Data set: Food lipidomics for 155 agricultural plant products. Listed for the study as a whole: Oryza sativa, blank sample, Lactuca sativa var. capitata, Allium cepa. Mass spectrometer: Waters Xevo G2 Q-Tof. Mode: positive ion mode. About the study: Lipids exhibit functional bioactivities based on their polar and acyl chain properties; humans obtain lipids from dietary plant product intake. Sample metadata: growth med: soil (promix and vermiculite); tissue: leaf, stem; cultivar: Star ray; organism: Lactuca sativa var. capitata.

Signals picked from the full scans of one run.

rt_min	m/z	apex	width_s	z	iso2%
7.74	781.727	4.8e2	5	-	-
7.76	930.812	1.3e3	16	-	-
7.76	882.755	1.2e3	12	-	-
7.76	818.731	4.6e2	9	-	-
7.76	697.485	3.5e2	11	-	-
7.77	894.539	6.9e2	10	-	-
7.81	889.549	9.0e2	8	2	-
7.81	957.828	5.8e2	13	-	-
7.81	891.039	3.5e2	6	-	-
7.81	766.391	3.1e2	10	-	-
7.83	151.076	1.3e3	7	-	-
7.83	780.675	1.1e3	8	-	-
7.83	931.829	1.0e3	10	-	-
7.83	694.647	7.6e2	7	-	-
7.83	245.228	5.6e2	6	-	-
7.83	1022.910	5.2e2	13	-	-
7.83	259.243	5.0e2	9	-	-
7.83	909.522	4.4e2	8	-	-
7.83	691.499	4.0e2	17	-	-
7.83	750.903	3.0e2	13	-	-
7.86	714.499	1.4e3	8	-	-
7.86	787.578	1.1e3	9	-	-
7.86	943.810	1.1e3	20	-	-
7.86	893.532	7.5e2	11	-	-
7.86	713.499	5.5e2	12	-	-
7.86	163.148	5.1e2	8	-	-
7.86	575.511	4.3e2	13	-	-
7.86	719.453	3.2e2	9	-	-
7.89	872.575	1.4e3	13	-	-
7.89	409.387	5.9e2	14	-	-
7.89	689.492	3.8e2	9	-	-
7.89	710.485	3.5e2	14	-	-
7.91	1137.950	7.6e2	8	-	-
7.91	907.531	5.4e2	12	-	-
7.91	409.378	4.6e2	9	-	-
7.91	759.568	4.4e2	8	-	-
7.91	715.531	3.9e2	9	-	-
7.91	1078.896	3.2e2	8	-	-
7.94	657.617	1.0e3	10	1	-
7.94	884.780	9.1e2	7	1	-
